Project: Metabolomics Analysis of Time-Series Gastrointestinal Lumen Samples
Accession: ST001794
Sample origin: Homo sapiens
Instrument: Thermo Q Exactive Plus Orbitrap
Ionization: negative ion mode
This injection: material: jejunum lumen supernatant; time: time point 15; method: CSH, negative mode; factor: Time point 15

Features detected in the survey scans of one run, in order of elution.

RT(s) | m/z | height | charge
26 | 499.1223 | 2.7e5 | -
26 | 244.0633 | 2.7e5 | -
26 | 483.1269 | 2.5e5 | -
26 | 331.1393 | 2.4e5 | -
26 | 445.2057 | 2.4e5 | -
26 | 317.0652 | 2.3e5 | -
26 | 415.1016 | 2.3e5 | -
26 | 201.1118 | 1.2e5 | -
27 | 565.2994 | 6.0e5 | -
27 | 467.0960 | 5.7e5 | -
27 | 378.0999 | 5.1e5 | -
27 | 329.2318 | 3.3e5 | -
27 | 199.1324 | 3.0e5 | -
27 | 185.1166 | 2.5e5 | -
27 | 549.2319 | 2.5e5 | -
27 | 492.3116 | 2.2e5 | -
27 | 239.0908 | 1.2e5 | -
27 | 913.6125 | 9.0e5 | 1
27 | 612.3106 | 8.0e5 | 1
27 | 285.1806 | 5.2e5 | -
27 | 352.0845 | 5.1e5 | -
27 | 470.2859 | 3.6e5 | -
27 | 784.3891 | 3.5e5 | -
27 | 253.1434 | 2.8e5 | -
27 | 124.8252 | 2.5e5 | -
27 | 209.0030 | 1.0e5 | -
28 | 124.5745 | 7.7e5 | -
28 | 124.8225 | 4.4e5 | -
28 | 694.3135 | 1.6e5 | -
28 | 512.3024 | 6.8e5 | -
28 | 309.1694 | 4.0e5 | -
28 | 449.1317 | 3.5e5 | -
28 | 304.2096 | 3.4e5 | -
29 | 509.3095 | 5.9e5 | -
29 | 211.0961 | 3.8e5 | -
29 | 267.0651 | 7.7e5 | -
29 | 138.0179 | 4.7e5 | -
29 | 327.0858 | 3.7e5 | -
29 | 315.1350 | 2.4e5 | -
29 | 213.1481 | 2.0e5 | -
29 | 269.0804 | 1.9e5 | -
29 | 285.0391 | 1.8e5 | -
30 | 311.0547 | 3.2e5 | -
30 | 555.2970 | 2.3e5 | -
30 | 529.2819 | 1.8e5 | -
30 | 373.0086 | 1.6e5 | -
30 | 176.0336 | 1.4e5 | -
30 | 468.0998 | 1.1e5 | -
30 | 350.0863 | 1.0e5 | -
30 | 150.0001 | 3.5e5 | -
30 | 513.2871 | 3.3e5 | 1
30 | 415.0322 | 1.3e5 | -
30 | 224.1642 | 1.2e5 | -
30 | 291.0061 | 1.1e5 | -
31 | 212.0137 | 8.2e5 | 1
31 | 212.0543 | 3.0e5 | -
31 | 211.2256 | 2.1e5 | -
31 | 141.0086 | 1.1e5 | -
31 | 273.0757 | 1.0e5 | -
31 | 313.1180 | 9.3e5 | 1
31 | 191.0543 | 4.3e5 | -
31 | 557.3125 | 3.9e5 | -
31 | 167.0598 | 2.4e5 | -
31 | 309.2058 | 1.9e5 | -
31 | 341.0861 | 1.6e5 | -
31 | 505.0889 | 1.4e5 | -
32 | 538.3185 | 5.7e5 | 1
32 | 549.2865 | 3.5e5 | -
32 | 123.9003 | 3.2e5 | -
32 | 155.1060 | 3.0e5 | -
32 | 631.3828 | 2.7e5 | 1
32 | 352.1021 | 2.6e5 | -
32 | 492.2771 | 1.1e5 | -
32 | 343.0442 | 1.1e5 | -
32 | 355.1022 | 9.2e4 | -
32 | 143.1060 | 7.6e5 | -
32 | 251.1310 | 5.7e5 | -
32 | 527.3023 | 9.3e4 | -
33 | 375.2400 | 2.3e5 | -
33 | 212.0476 | 1.5e5 | -
33 | 243.1589 | 1.3e5 | -
33 | 212.1024 | 1.2e5 | -
33 | 319.1899 | 9.2e4 | -
33 | 494.2923 | 3.7e5 | -
33 | 537.3220 | 1.4e5 | -
33 | 249.1483 | 4.5e5 | -
33 | 427.2346 | 2.0e5 | -
33 | 415.2711 | 1.3e5 | -
33 | 379.2949 | 1.1e5 | -
33 | 336.2247 | 9.3e4 | -
34 | 212.0581 | 5.8e5 | -
34 | 143.0485 | 2.7e5 | -
34 | 541.3179 | 2.6e5 | -
34 | 311.2214 | 9.7e5 | 1
34 | 212.0922 | 4.1e5 | -
34 | 275.1642 | 1.8e5 | -
34 | 370.8668 | 1.0e5 | -
35 | 157.1216 | 8.2e5 | 1
35 | 169.1217 | 4.8e5 | -
35 | 313.2371 | 4.6e5 | -
